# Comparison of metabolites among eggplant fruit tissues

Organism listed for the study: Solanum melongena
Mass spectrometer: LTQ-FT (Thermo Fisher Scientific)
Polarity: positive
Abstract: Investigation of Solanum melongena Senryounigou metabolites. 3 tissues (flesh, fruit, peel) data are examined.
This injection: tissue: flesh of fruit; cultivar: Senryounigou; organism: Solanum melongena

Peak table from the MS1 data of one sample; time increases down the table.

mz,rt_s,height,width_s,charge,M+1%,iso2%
1132.873,2813,6.2e2,65,-,-,-
745.526,2813,5.8e2,51,-,-,-
378.039,2816,2.1e3,49,-,-,-
728.523,2819,1.2e3,32,-,-,-
1118.599,2819,8.5e2,177,-,-,-
380.027,2819,4.9e2,37,-,-,-
1124.763,2822,1.2e3,63,-,-,-
1132.659,2822,9.2e2,34,1,79,-
1141.618,2822,7.4e2,57,-,-,-
685.449,2822,4.2e2,43,-,-,-
470.357,2822,4.0e2,23,-,-,-
1118.776,2825,1.6e3,42,-,-,-
761.517,2825,1.3e3,40,-,-,-
609.268,2825,1.3e3,136,-,-,-
1142.663,2828,1.5e3,40,-,-,-
1125.743,2828,9.3e2,40,-,-,-
1125.605,2828,7.7e2,26,-,-,-
1139.481,2828,6.7e2,28,-,-,-
266.232,2828,6.2e2,23,-,-,-
610.299,2828,5.4e2,79,-,-,-
685.416,2828,4.7e2,23,-,-,-
378.016,2831,1.6e3,41,-,-,-
1134.795,2831,6.1e2,67,-,-,-
188.017,2834,8.0e2,110,-,-,-
1494.475,2836,9.5e2,52,-,-,-
1123.436,2836,6.5e2,23,-,-,-
569.829,2836,6.2e2,64,-,-,-
1119.864,2836,5.6e2,34,-,-,-
1124.739,2839,1.7e3,57,-,-,-
1101.618,2839,1.2e3,73,-,-,-
611.289,2839,7.4e2,29,-,-,-
1134.716,2842,1.0e3,40,-,-,-
810.895,2842,6.1e2,40,-,-,-
1118.551,2845,6.9e2,39,-,-,-
379.030,2845,5.1e2,31,-,-,-
376.019,2848,1.4e3,34,-,-,-
610.309,2848,6.7e2,63,-,-,-
1118.600,2848,5.4e2,14,1,109,-
810.850,2848,4.8e2,34,-,-,-
392.287,2851,2.7e3,14,-,-,-
728.523,2851,8.4e2,27,-,-,-
810.460,2851,8.2e2,143,-,-,-
378.051,2851,6.6e2,67,-,-,-
609.243,2851,6.3e2,47,-,-,-
574.491,2851,6.3e2,26,-,-,-
699.467,2851,4.2e2,16,-,-,-
1119.695,2853,1.9e3,26,-,-,-
725.496,2853,1.4e3,88,-,-,-
1119.636,2853,7.7e2,37,-,-,-
570.826,2853,6.8e2,25,-,-,-
745.490,2853,4.5e2,16,-,-,-
308.001,2856,1.1e3,59,-,-,-
380.022,2856,9.9e2,62,-,-,-
1103.757,2856,6.8e2,99,-,-,-
744.473,2856,6.2e2,62,-,-,-
1124.820,2859,1.1e3,131,-,-,-
1124.787,2859,7.5e2,21,-,-,-
235.169,2859,5.0e2,21,-,-,-
379.043,2859,5.0e2,16,-,-,-
235.177,2861,2.2e3,48,-,-,-
195.640,2861,1.2e3,31,-,-,-
188.017,2861,6.7e2,88,-,-,-
810.962,2861,6.6e2,82,-,-,-
376.053,2861,6.5e2,176,-,-,-
707.398,2861,4.2e2,22,-,-,-
117.589,2864,9.4e2,34,-,-,-
1132.645,2864,6.7e2,34,-,-,-
709.471,2864,6.7e2,41,-,-,-
391.296,2866,2.3e3,45,1,20,-
541.281,2866,1.5e3,34,-,-,-
391.300,2866,1.2e3,36,1,39,-
392.272,2866,8.2e2,26,-,-,-
743.509,2866,7.1e2,55,-,-,-
376.001,2866,4.0e2,25,-,-,-
509.287,2869,2.5e3,51,1,23,-
391.263,2869,2.1e3,23,-,-,-
376.019,2869,1.5e3,25,-,-,-
378.016,2871,1.6e3,10,-,-,-
392.267,2871,1.0e3,34,-,-,-
810.324,2871,5.8e2,26,-,-,-
376.010,2871,4.4e2,40,-,-,-
391.291,2874,2.9e3,39,1,39,-
1123.592,2874,2.4e3,164,-,-,-
1102.622,2874,9.1e2,45,-,-,-
685.448,2874,7.3e2,66,-,-,-
377.032,2874,6.0e2,53,-,-,-
811.397,2874,5.6e2,15,-,-,-
391.311,2874,5.4e2,31,-,-,-
1102.538,2876,9.0e2,91,-,-,-
379.029,2876,5.7e2,27,-,-,-
435.251,2879,1.2e3,26,-,-,-
559.353,2879,8.5e2,58,-,-,-
1141.746,2879,7.6e2,96,-,-,-
236.179,2879,6.0e2,25,-,-,-
569.827,2882,7.0e2,97,-,-,-
842.672,2884,1.0e3,94,-,-,-
1102.583,2884,9.1e2,65,-,-,-
778.558,2884,8.2e2,27,-,-,-
1125.599,2884,7.6e2,27,-,-,-
1125.560,2884,5.1e2,51,-,-,-
1123.735,2887,2.6e3,292,-,-,-
1132.869,2887,8.5e2,62,-,-,-
707.397,2887,7.3e2,44,-,-,-
810.895,2887,6.1e2,19,-,-,-
377.043,2890,1.0e3,24,-,-,-
1139.781,2890,8.9e2,130,-,-,-
1134.712,2893,7.7e2,31,-,-,-
540.947,2895,2.1e3,33,-,-,-
872.577,2895,1.9e3,96,1,30,-
625.458,2895,1.8e3,20,-,-,-
376.019,2895,1.5e3,40,-,-,-
1124.513,2895,1.3e3,209,1,50,-
1123.815,2895,1.2e3,111,-,-,-
304.641,2895,1.0e3,102,-,-,-
1123.859,2895,8.7e2,72,-,-,-
778.504,2895,8.4e2,17,-,-,-
1123.591,2898,2.3e3,78,-,-,-
1139.698,2898,2.3e3,189,-,-,-
609.268,2898,1.6e3,60,-,-,-
1124.781,2898,1.4e3,34,-,-,-
1120.697,2898,1.0e3,57,-,-,-
1133.663,2898,8.2e2,74,-,-,-
1141.707,2898,8.1e2,190,-,-,-
189.015,2898,7.7e2,40,-,-,-
561.831,2898,4.7e2,60,-,-,-
235.189,2898,4.1e2,20,-,-,-
1123.762,2904,2.0e3,283,1,68,-
392.288,2904,1.8e3,29,-,-,-
381.036,2904,1.5e3,68,-,-,-
551.340,2904,4.7e2,17,-,-,-
1139.614,2907,2.6e3,297,1,61,34
117.589,2907,6.1e2,109,-,-,-
236.179,2907,4.8e2,34,-,-,-
810.874,2910,7.9e2,167,-,-,-
700.489,2910,6.4e2,26,-,-,-
1139.569,2913,1.4e3,198,-,-,-
1118.859,2913,7.0e2,54,-,-,-
707.417,2913,6.0e2,52,-,-,-
235.170,2913,5.4e2,37,-,-,-
378.039,2915,2.5e3,46,-,-,-
391.278,2915,8.9e2,26,-,-,-
743.469,2915,6.8e2,29,-,-,-
1124.627,2918,1.4e3,38,-,-,-
309.998,2918,6.7e2,49,-,-,-
1126.686,2921,1.4e3,85,-,-,-
1124.760,2921,1.2e3,61,-,-,-
1135.750,2921,1.1e3,190,-,-,-
379.030,2921,5.0e2,102,-,-,-
376.019,2924,1.4e3,26,-,-,-
309.243,2924,7.7e2,26,-,-,-
1125.560,2924,7.3e2,76,-,-,-
1132.642,2924,7.2e2,35,-,-,-
188.018,2924,7.1e2,35,-,-,-
1123.437,2924,6.0e2,67,-,-,-
609.319,2924,4.6e2,23,-,-,-
762.530,2927,6.5e2,67,-,-,-
378.016,2930,1.4e3,23,-,-,-
1103.757,2930,7.4e2,35,-,-,-
1125.781,2930,6.2e2,35,-,-,-
1121.730,2930,6.2e2,23,-,-,-
744.473,2930,4.5e2,29,-,-,-
778.565,2930,4.4e2,29,-,-,-
1139.525,2933,6.7e2,96,-,-,-
1132.576,2933,5.8e2,17,1,84,-
559.853,2933,4.7e2,29,-,-,-
189.015,2933,4.2e2,14,-,-,-
1101.604,2936,1.0e3,30,1,75,-
562.322,2936,6.9e2,138,-,-,-
810.829,2936,6.4e2,67,-,-,-
571.461,2936,6.1e2,64,-,-,-
688.499,2936,6.1e2,20,-,-,-
1133.616,2936,5.6e2,36,-,-,-
1119.628,2936,5.5e2,20,-,-,-
559.343,2936,4.7e2,17,-,-,-
703.214,2939,1.7e3,33,1,57,-
381.036,2939,1.3e3,70,-,-,-
1101.639,2939,8.1e2,26,-,-,-
570.325,2939,7.1e2,20,-,-,-
810.393,2942,7.5e2,119,2,53,-
728.523,2942,6.9e2,53,-,-,-
611.286,2942,6.6e2,52,-,-,-
1134.709,2944,8.0e2,27,-,-,-
704.522,2944,6.2e2,23,-,-,-
378.007,2944,5.4e2,63,-,-,-
607.266,2944,5.0e2,41,-,-,-
1118.601,2947,5.4e2,35,-,-,-
117.590,2947,4.9e2,17,-,-,-
378.016,2950,1.5e3,67,-,-,-
716.231,2950,1.0e3,27,-,-,-
810.942,2950,9.0e2,92,-,-,-
573.489,2950,7.3e2,67,-,-,-
1141.617,2953,6.8e2,38,-,-,-
1126.706,2953,6.1e2,21,-,-,-
1119.661,2953,6.0e2,41,-,-,-
540.612,2956,2.1e3,53,-,-,-
1124.782,2956,9.3e2,12,-,-,-
1101.610,2956,8.3e2,50,-,-,-
810.327,2956,7.7e2,56,-,-,-
810.352,2956,6.4e2,15,-,-,-
378.058,2956,4.5e2,33,-,-,-
1103.718,2960,1.4e3,24,-,-,-
1125.744,2960,6.9e2,128,-,-,-
609.242,2960,6.8e2,24,-,-,-
739.511,2960,5.8e2,30,-,-,-
778.499,2963,8.5e2,107,-,-,-
733.567,2965,1.0e3,17,-,-,-
392.288,2965,9.1e2,30,-,-,-
1134.836,2965,4.6e2,59,-,-,-
469.354,2968,1.5e3,110,-,-,-
709.471,2968,6.5e2,56,-,-,-
779.541,2971,1.9e3,93,-,-,-
280.263,2971,1.7e3,11,-,-,-
1102.636,2971,7.1e2,33,-,-,-
1125.602,2971,6.6e2,79,-,-,-
1119.631,2971,5.4e2,14,-,-,-
707.416,2971,5.3e2,23,-,-,-
1102.839,2971,5.3e2,23,-,-,-
745.420,2971,4.4e2,29,-,-,-
609.268,2974,1.1e3,177,-,-,-
732.564,2974,1.0e3,35,-,-,-
685.441,2974,4.7e2,14,-,-,-
570.457,2977,8.6e2,20,-,-,-
610.309,2977,4.9e2,56,-,-,-
376.019,2983,1.5e3,61,-,-,-
1124.777,2983,9.9e2,35,-,-,-
1123.825,2983,7.1e2,56,-,-,-
726.498,2983,5.9e2,47,-,-,-
376.059,2983,5.6e2,29,-,-,-
188.018,2983,5.4e2,35,-,-,-
1133.710,2986,1.5e3,37,-,-,-
1132.569,2986,9.5e2,127,-,-,-
1132.656,2991,1.5e3,153,-,-,-
1123.595,2991,1.4e3,26,-,-,-
117.589,2991,7.9e2,49,-,-,-
1132.871,2991,7.5e2,35,-,-,-
810.329,2991,6.8e2,23,-,-,-
236.178,2991,4.6e2,43,-,-,-
541.281,2994,1.4e3,17,-,-,-
1101.619,2994,1.2e3,40,-,-,-
1125.515,2994,7.2e2,59,-,-,-
743.508,2994,7.1e2,58,-,-,-
235.189,2994,3.6e2,26,-,-,-
429.373,3000,1.7e3,114,-,-,-
1118.631,3000,1.0e3,87,-,-,-
304.635,3000,8.4e2,139,-,-,-
743.525,3000,6.7e2,29,-,-,-
1103.790,3000,6.5e2,23,-,-,-
1141.619,3000,6.4e2,29,-,-,-
707.489,3000,5.5e2,11,-,-,-
1133.661,3003,1.2e3,98,-,-,-
392.288,3006,6.1e2,43,-,-,-
381.041,3006,4.6e2,26,-,-,-
818.472,3009,4.1e2,23,-,-,-
811.918,3012,1.0e3,29,-,-,-
1119.626,3012,5.3e2,29,-,-,-
1119.694,3015,2.5e3,32,-,-,-
551.352,3018,1.4e3,55,-,-,-
188.017,3018,7.8e2,49,-,-,-
688.499,3018,6.8e2,38,-,-,-
117.589,3018,6.1e2,49,-,-,-
817.539,3018,4.7e2,20,-,-,-
1147.758,3020,8.3e2,29,-,-,-
1134.711,3020,8.0e2,55,-,-,-
1133.879,3020,6.8e2,41,-,-,-
744.450,3020,3.4e2,29,-,-,-
379.038,3023,2.2e3,75,-,-,-
1119.648,3023,4.9e2,20,-,-,-
626.279,3023,4.4e2,23,-,-,-
1219.169,3026,1.1e3,15,-,-,-
308.001,3026,8.8e2,43,-,-,-
834.588,3026,7.4e2,100,-,-,-
249.206,3026,6.3e2,14,-,-,-
739.514,3026,5.5e2,23,-,-,-
541.281,3029,1.4e3,26,-,-,-
699.496,3029,1.0e3,132,-,-,-
709.472,3029,7.1e2,32,-,-,-
559.855,3029,5.9e2,40,-,-,-
743.435,3029,4.1e2,14,-,-,-
377.046,3032,8.9e2,26,-,-,-
550.829,3032,7.3e2,43,-,-,-
117.590,3032,5.7e2,32,-,-,-
1120.782,3032,5.7e2,35,-,-,-
380.018,3032,4.4e2,29,-,-,-
1139.482,3032,3.9e2,17,-,-,-
817.469,3035,7.3e2,74,-,-,-
745.491,3035,5.5e2,20,-,-,-
744.510,3035,4.9e2,29,-,-,-
1125.551,3035,4.5e2,26,-,-,-
1132.789,3038,1.8e3,335,1,90,-
1133.833,3038,1.2e3,132,1,43,-
1118.854,3038,1.0e3,92,-,-,-
1101.829,3038,9.0e2,87,-,-,-
1146.755,3041,1.3e3,197,-,-,-
858.540,3041,1.2e3,72,-,-,-
551.853,3041,1.1e3,72,-,-,-
309.997,3041,5.3e2,23,-,-,-
707.432,3043,7.6e2,63,-,-,-
778.563,3043,6.7e2,92,-,-,-
377.029,3043,6.5e2,48,-,-,-
811.442,3043,4.9e2,31,-,-,-
834.493,3046,6.7e2,112,-,-,-
834.517,3046,5.3e2,63,-,-,-
236.180,3046,4.5e2,86,-,-,-
1123.779,3049,1.0e3,32,-,-,-
704.522,3049,7.8e2,61,-,-,-
1133.571,3049,7.5e2,23,-,-,-
1140.572,3049,7.4e2,69,-,-,-
1125.742,3049,6.7e2,37,-,-,-
379.044,3049,6.2e2,63,-,-,-
1103.583,3049,5.9e2,20,-,-,-
1102.871,3049,4.3e2,29,-,-,-
810.460,3052,7.1e2,69,-,-,-
551.341,3052,6.5e2,23,-,-,-
835.543,3055,2.5e3,138,-,-,-
381.036,3055,1.6e3,75,-,-,-
778.581,3055,6.9e2,98,-,-,-
817.425,3055,5.7e2,66,-,-,-
1123.704,3058,2.7e3,29,-,-,-
1119.779,3058,1.7e3,232,-,-,-
1125.713,3058,9.2e2,43,-,-,-
683.464,3058,9.1e2,86,-,-,-
1103.790,3058,5.7e2,54,-,-,-
688.499,3058,4.1e2,17,-,-,-
834.568,3061,8.1e2,118,-,-,-
1119.478,3063,6.0e2,29,-,-,-
117.589,3063,4.9e2,11,-,-,-
745.489,3063,4.9e2,20,-,-,-
235.177,3066,1.9e3,75,-,-,-
188.017,3066,7.6e2,52,-,-,-
378.016,3069,1.6e3,72,-,-,-
1132.831,3069,1.4e3,126,-,-,-
609.243,3069,6.9e2,31,-,-,-
1101.827,3072,1.1e3,134,-,-,-
392.288,3072,5.3e2,23,-,-,-
1118.647,3075,1.4e3,29,-,-,-
559.353,3075,9.0e2,232,-,-,-
380.027,3075,8.3e2,40,-,-,-
559.343,3075,8.1e2,121,-,-,-
1123.476,3075,7.0e2,28,-,-,-
1102.359,3075,4.4e2,23,-,-,-
554.176,3078,2.6e3,17,1,56,-
377.041,3078,2.3e3,58,-,-,-
1133.709,3078,1.6e3,29,-,-,-
1118.630,3078,1.4e3,150,-,-,-
1119.605,3078,9.6e2,81,-,-,-
377.034,3078,8.2e2,25,-,-,-
1219.171,3078,7.0e2,28,-,-,-
117.589,3078,5.5e2,29,-,-,-
685.447,3078,5.1e2,14,-,-,-
1133.579,3078,4.8e2,43,-,-,-
376.010,3078,3.8e2,60,-,-,-
381.036,3081,2.1e3,78,-,-,-
376.019,3081,1.7e3,46,-,-,-
687.496,3081,1.7e3,206,-,-,-
738.507,3081,1.5e3,23,-,-,-
519.139,3081,1.4e3,14,-,-,-
537.149,3081,1.3e3,14,-,-,-
760.512,3081,1.1e3,43,-,-,-
309.998,3081,9.9e2,31,-,-,-
1124.773,3081,9.7e2,72,-,-,-
380.023,3081,9.1e2,34,-,-,-
1118.600,3081,8.0e2,78,-,-,-
188.018,3081,7.9e2,14,-,-,-
376.053,3081,6.4e2,40,-,-,-
1103.650,3081,6.2e2,26,-,-,-
391.274,3081,5.5e2,48,-,-,-
707.419,3081,5.0e2,20,-,-,-
810.882,3081,4.1e2,31,-,-,-
811.374,3081,3.9e2,28,-,-,-
391.284,3083,2.7e3,112,-,-,-
378.039,3083,2.4e3,34,-,-,-
376.032,3083,1.6e3,167,-,-,-
573.488,3083,9.9e2,46,-,-,-
1141.606,3083,6.8e2,40,-,-,-
117.589,3083,6.7e2,23,-,-,-
778.501,3083,6.1e2,32,-,-,-
1119.557,3083,5.5e2,54,-,-,-
835.496,3083,5.2e2,11,-,-,-
1118.775,3086,2.2e3,187,-,-,-
378.029,3086,1.7e3,124,-,-,-
1126.685,3086,1.1e3,43,-,-,-
304.641,3086,8.2e2,64,-,-,-
728.523,3086,8.2e2,52,-,-,-
1132.580,3086,7.5e2,23,-,-,-
1140.573,3086,7.2e2,52,-,-,-
551.341,3086,6.3e2,156,-,-,-
778.565,3086,5.8e2,31,-,-,-
379.047,3086,5.2e2,26,-,-,-
743.468,3086,4.4e2,32,-,-,-
625.249,3086,3.6e2,26,-,-,-
376.048,3089,1.4e3,177,-,-,-
810.873,3089,5.9e2,127,-,-,-
1125.518,3089,5.0e2,29,-,-,-
188.013,3089,4.6e2,31,-,-,-
188.018,3092,7.3e2,11,-,-,-
1104.708,3095,1.3e3,63,-,-,-
1119.816,3095,1.2e3,177,-,-,-
834.472,3095,3.8e2,23,-,-,-
550.829,3098,9.8e2,55,2,78,-
610.247,3098,3.7e2,32,-,-,-
